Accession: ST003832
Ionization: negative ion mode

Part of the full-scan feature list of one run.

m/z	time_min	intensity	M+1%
305.100	6.84	4.5e4	-
134.046	6.86	1.7e5	-
152.981	6.89	4.6e4	-
290.069	6.89	4.2e4	-
623.093	6.91	6.0e4	-
390.073	6.94	1.6e5	-
392.074	6.94	9.0e4	-
162.970	6.94	6.8e4	-
125.901	6.94	5.8e4	-
281.249	6.96	9.3e4	-
163.018	7.01	1.2e5	-
310.050	7.01	7.8e4	25
121.082	7.01	5.6e4	-
203.024	7.01	5.2e4	-
377.035	7.01	4.5e4	-
343.053	7.04	2.8e5	-
354.069	7.04	9.5e4	-
163.080	7.04	6.2e4	-
292.032	7.04	6.0e4	-
149.945	7.04	4.9e4	-
325.042	7.06	7.5e4	-
163.033	7.06	9.5e4	-
141.017	7.09	1.5e5	-
551.106	7.09	8.6e4	-
217.003	7.09	5.9e4	-
259.058	7.11	1.7e5	15
174.993	7.11	6.8e4	-
218.081	7.11	6.1e4	-
459.057	7.11	5.6e4	-
499.095	7.13	5.1e4	-
201.026	7.14	4.0e5	-
320.063	7.14	3.1e5	-
307.068	7.14	1.8e5	10
855.137	7.14	1.6e5	38
302.052	7.14	1.2e5	17
335.080	7.14	1.0e5	-
669.097	7.14	5.9e4	-
115.053	7.14	5.6e4	-
837.125	7.14	4.9e4	-
305.070	7.16	1.2e5	-
338.074	7.16	3.7e5	11
436.092	7.16	2.6e5	-
436.079	7.16	2.3e5	-
379.053	7.16	1.6e5	-
269.078	7.16	1.5e5	-
291.054	7.16	1.4e5	-
854.141	7.16	9.0e4	-
435.095	7.16	8.4e4	-
933.167	7.16	8.1e4	-
124.004	7.16	7.8e4	-
234.976	7.16	5.5e4	-
456.106	7.16	5.3e4	-
932.171	7.16	5.1e4	-
777.102	7.16	4.8e4	-
425.076	7.16	4.7e4	-
349.079	7.16	4.2e4	-
236.005	7.18	1.9e5	-
173.046	7.19	1.3e5	-
186.017	7.19	1.3e5	-
323.027	7.19	1.2e5	-
171.067	7.19	1.2e5	-
481.101	7.19	1.0e5	26
491.085	7.19	9.7e4	-
318.065	7.19	8.6e4	-
187.073	7.19	6.6e4	-
347.079	7.19	5.9e4	-
290.089	7.19	5.8e4	-
194.989	7.19	5.7e4	-
127.077	7.19	5.1e4	-
251.078	7.19	4.9e4	-
377.074	7.19	4.6e4	-
244.047	7.19	4.5e4	-
188.070	7.19	4.5e4	-
218.067	7.19	4.2e4	-
189.041	7.21	3.1e5	-
453.105	7.21	2.9e5	-
207.052	7.21	2.2e5	-
231.052	7.21	1.9e5	-
348.075	7.21	1.8e5	-
341.037	7.21	1.8e5	-
339.058	7.21	1.7e5	-
247.027	7.21	1.6e5	-
519.080	7.21	1.4e5	23
367.053	7.21	1.2e5	-
333.047	7.21	7.9e4	-
128.983	7.21	7.6e4	-
157.015	7.21	7.2e4	-
509.079	7.21	6.7e4	-
351.057	7.21	5.4e4	-
149.009	7.21	5.3e4	-
215.057	7.21	5.1e4	-
292.068	7.21	4.9e4	-
304.045	7.21	4.7e4	-
437.094	7.21	4.7e4	-
345.064	7.21	4.4e4	-
891.205	7.21	4.3e4	-
323.063	7.23	4.2e5	13
223.046	7.23	2.9e5	-
407.065	7.23	2.6e5	-
293.052	7.23	2.4e5	13
275.061	7.23	1.0e5	14
415.074	7.23	1.0e5	-
396.069	7.23	8.9e4	-
368.048	7.23	7.2e4	-
381.086	7.23	7.1e4	-
361.042	7.23	4.7e4	-
321.065	7.24	1.8e5	15
346.060	7.24	1.5e5	23
351.075	7.24	1.4e5	-
129.039	7.24	1.3e5	-
449.106	7.24	1.0e5	29
260.041	7.24	7.4e4	-
276.034	7.24	6.6e4	-
333.028	7.24	6.5e4	-
237.062	7.24	5.5e4	-
382.053	7.24	4.8e4	-
253.032	7.24	4.7e4	-
283.058	7.24	4.3e4	-
493.101	7.26	1.3e5	23
367.070	7.26	1.2e5	11
319.049	7.26	1.2e5	-
406.068	7.26	7.1e4	-
536.108	7.26	4.8e4	-
119.035	7.26	4.8e5	-
157.026	7.26	3.1e5	-
116.035	7.26	2.6e5	-
221.067	7.26	2.2e5	-
114.033	7.26	1.7e5	-
259.130	7.26	1.2e5	-
403.071	7.26	8.5e4	-
232.047	7.26	6.8e4	-
330.065	7.26	5.7e4	-
162.013	7.26	5.7e4	-
275.022	7.26	5.4e4	-
185.057	7.26	4.3e4	-
169.015	7.29	4.4e5	-
158.023	7.29	3.8e5	-
247.046	7.29	3.2e5	-
393.085	7.29	3.1e5	-
127.004	7.29	2.9e5	-
176.020	7.29	2.3e5	-
113.036	7.29	2.2e5	-
118.015	7.29	2.2e5	-
275.041	7.29	1.9e5	-
143.035	7.29	1.7e5	-
288.976	7.29	1.6e5	-
273.073	7.29	1.4e5	-
365.054	7.29	1.3e5	-
305.052	7.29	1.3e5	-
124.004	7.29	1.2e5	-
441.070	7.29	1.1e5	-
132.031	7.29	8.0e4	-
161.046	7.29	7.2e4	-
335.063	7.29	6.9e4	-
128.982	7.29	6.3e4	-
348.039	7.29	6.3e4	-
349.042	7.29	6.2e4	-
901.141	7.29	5.9e4	-
235.035	7.29	5.5e4	-
350.079	7.29	4.9e4	-
130.931	7.29	4.4e4	-
322.042	7.29	4.4e4	-
345.047	7.31	1.7e5	-
249.062	7.31	8.5e4	-
304.068	7.31	3.3e5	-
130.999	7.31	3.2e5	-
537.074	7.31	2.5e5	20
245.031	7.31	2.3e5	-
394.069	7.31	1.8e5	-
361.023	7.31	1.3e5	-
393.049	7.31	1.2e5	-
219.015	7.31	1.2e5	-
376.034	7.31	9.3e4	-
395.048	7.31	9.1e4	37
389.054	7.31	8.4e4	-
273.026	7.31	8.1e4	-
279.073	7.31	8.0e4	-
157.051	7.31	7.3e4	-
129.014	7.31	7.1e4	-
375.039	7.31	7.1e4	-
256.046	7.31	6.5e4	-
263.041	7.31	6.1e4	-
145.009	7.31	6.1e4	-
255.019	7.31	6.0e4	-
378.037	7.31	5.8e4	-
201.005	7.31	5.8e4	-
504.081	7.31	5.5e4	-
180.990	7.31	5.3e4	-
823.106	7.31	5.1e4	-
396.086	7.31	4.7e4	-
171.042	7.31	4.4e4	-
208.010	7.31	4.4e4	-
270.102	7.33	1.7e5	-
380.053	7.33	9.3e4	-
349.023	7.33	7.0e4	-
114.020	7.34	3.6e5	-
151.062	7.34	2.0e5	-
104.036	7.34	1.2e5	-
191.011	7.34	9.6e4	-
372.972	7.34	8.4e4	-
130.051	7.34	8.0e4	-
245.078	7.34	5.9e4	-
156.031	7.34	5.4e4	-
555.086	7.34	5.2e4	-
346.032	7.36	4.7e4	-
390.037	7.36	4.6e5	-
408.048	7.36	2.3e5	-
374.055	7.36	1.6e5	-
294.994	7.36	1.5e5	-
404.053	7.36	1.4e5	-
392.064	7.36	1.2e5	-
373.023	7.36	1.2e5	24
344.032	7.36	1.1e5	-
421.079	7.36	9.7e4	-
112.986	7.36	5.2e4	-
125.025	7.36	5.0e4	-
86.033	7.36	4.9e4	-
193.036	7.36	4.9e4	-
345.028	7.39	3.6e5	-
408.060	7.39	3.4e5	18
155.002	7.39	1.8e5	-
289.021	7.39	1.6e5	-
228.999	7.39	9.9e4	-
129.025	7.39	9.1e4	-
113.996	7.39	8.2e4	-
228.052	7.39	7.6e4	-
112.041	7.39	5.0e4	-
372.027	7.39	4.6e4	-
483.117	7.39	4.6e4	-
332.063	7.39	4.5e4	-
131.024	7.41	1.1e5	-
141.020	7.41	9.3e4	-
172.958	7.41	7.7e4	-
129.024	7.41	5.6e4	-
869.114	7.41	5.4e4	-
433.080	7.44	3.4e5	-
265.057	7.44	2.7e5	-
126.905	7.44	6.6e4	-
452.086	7.44	4.9e4	-
189.091	7.46	1.6e5	-
186.087	7.46	8.8e4	-
129.015	7.46	8.0e4	-
637.072	7.46	7.4e4	-
187.073	7.46	7.3e4	-
127.040	7.46	5.8e4	-
391.572	7.46	4.2e4	-
478.103	7.48	6.5e4	38
531.117	7.49	2.8e5	-
460.079	7.49	2.6e5	-
113.024	7.49	1.4e5	-
469.084	7.49	1.2e5	-
191.011	7.49	1.2e5	-
432.084	7.49	1.1e5	-
480.089	7.49	8.8e4	-
449.075	7.49	7.9e4	-
145.008	7.49	7.3e4	-
113.991	7.49	4.9e4	-
109.041	7.49	4.5e4	-
477.070	7.51	7.1e4	-
193.024	7.51	2.4e5	-
205.036	7.51	2.2e5	-
72.993	7.51	1.7e5	-
784.157	7.51	1.2e5	40
215.068	7.51	1.0e5	-
191.029	7.51	9.1e4	-
260.055	7.51	7.5e4	-
392.048	7.51	6.0e4	-
364.083	7.51	5.6e4	-
434.085	7.51	5.6e4	-
146.025	7.51	5.5e4	-
96.970	7.51	5.4e4	-
288.054	7.51	5.4e4	-
348.030	7.51	4.7e4	-
173.046	7.51	4.6e4	-
162.013	7.51	4.2e4	-
405.085	7.53	3.1e5	-
532.120	7.53	5.4e4	-
479.086	7.54	5.1e5	-
453.089	7.54	3.4e5	-
259.046	7.54	1.9e5	-
487.095	7.54	1.9e5	-
159.030	7.54	1.7e5	-
215.020	7.54	1.6e5	-
243.051	7.54	1.5e5	-
303.037	7.54	1.3e5	-
272.042	7.54	1.3e5	-
191.012	7.54	9.9e4	-
153.020	7.54	9.4e4	-
530.120	7.54	8.1e4	-
187.098	7.54	7.7e4	-
404.089	7.54	7.4e4	-
145.020	7.54	7.1e4	-
190.950	7.54	7.0e4	-
129.015	7.54	6.5e4	-
149.034	7.54	5.7e4	-
294.983	7.54	5.7e4	-
183.030	7.54	5.7e4	-
144.968	7.54	5.5e4	-
169.099	7.54	5.5e4	-
471.100	7.56	1.0e5	29
287.059	7.56	9.3e4	-
201.041	7.56	2.1e5	-
128.983	7.56	7.1e4	-
281.016	7.56	6.7e4	-
135.045	7.56	5.4e4	-
189.022	7.56	4.9e4	-
246.062	7.56	4.9e4	-
123.057	7.56	4.6e4	-
122.025	7.56	4.2e4	-
263.066	7.59	1.6e5	-
141.020	7.59	1.3e5	-
478.088	7.59	1.3e5	-
353.093	7.59	6.0e4	-
290.052	7.59	4.3e4	-
131.016	7.59	4.3e4	-
475.090	7.61	2.8e5	-
276.041	7.61	9.6e4	-
277.038	7.61	4.2e5	-
233.047	7.61	7.9e4	-
253.003	7.61	6.6e4	-
505.105	7.61	6.5e4	-
304.049	7.61	6.2e4	-
354.014	7.61	4.9e4	-
492.081	7.61	4.3e4	-
410.059	7.61	4.2e4	-
297.047	7.64	3.2e5	12
248.046	7.64	1.9e5	13
374.079	7.64	1.8e5	-
416.069	7.64	1.6e5	-
279.036	7.64	1.3e5	-
189.052	7.64	7.1e4	-
143.072	7.64	6.9e4	-
322.060	7.64	6.5e4	-
337.059	7.64	6.5e4	-
228.994	7.64	5.6e4	-
241.218	7.64	4.5e4	-
319.048	7.66	4.3e5	-
304.037	7.66	2.3e5	-
399.062	7.66	7.0e4	-
352.089	7.66	4.0e5	-
420.059	7.66	3.1e5	-
291.036	7.66	1.3e5	-
134.046	7.66	1.1e5	-
217.047	7.66	7.3e4	-
502.106	7.66	6.0e4	-
145.061	7.66	5.9e4	-
149.046	7.66	5.9e4	-
290.033	7.66	5.8e4	-
103.999	7.66	5.5e4	-
295.068	7.66	5.1e4	-
86.033	7.66	4.9e4	-
129.059	7.66	4.3e4	-
405.060	7.68	1.3e5	-
228.013	7.68	9.2e4	-
420.041	7.68	6.6e4	-
398.059	7.69	4.4e5	-
87.020	7.69	3.5e5	-
259.027	7.69	1.9e5	-
293.033	7.69	1.0e5	-
276.073	7.69	6.4e4	-
220.179	7.69	4.8e4	-
422.039	7.69	4.6e4	-
258.031	7.69	4.5e4	-
439.074	7.69	4.4e4	-
379.052	7.71	9.6e4	-
425.058	7.74	2.9e5	-
439.090	7.74	1.9e5	-
360.039	7.74	7.9e4	-
129.024	7.74	5.6e4	-
440.015	7.74	4.4e4	-
93.035	7.74	4.2e4	-
267.029	7.76	1.1e5	-
275.041	7.76	1.9e5	-
438.071	7.76	1.6e5	-
358.040	7.76	7.0e4	-
130.051	7.76	6.4e4	-
176.029	7.76	5.7e4	-
145.051	7.76	5.7e4	-
253.093	7.79	1.5e5	-
352.053	7.79	1.3e5	-
364.053	7.79	1.0e5	-
145.021	7.79	8.4e4	-
245.044	7.79	6.5e4	-
144.969	7.79	6.2e4	-
96.009	7.79	5.9e4	-
206.041	7.79	5.5e4	-
137.025	7.79	5.3e4	-
171.042	7.81	3.3e5	-
144.031	7.81	3.1e5	-
185.082	7.81	4.5e4	-
164.057	7.81	4.2e4	-
422.076	7.84	2.5e5	-
394.044	7.84	2.0e5	-
563.108	7.84	5.0e4	-
390.982	7.84	4.9e4	-
267.530	7.84	4.6e4	-
272.089	7.86	7.0e4	-
330.048	7.86	4.4e5	14
128.983	7.86	1.8e5	-
426.058	7.86	9.1e4	-
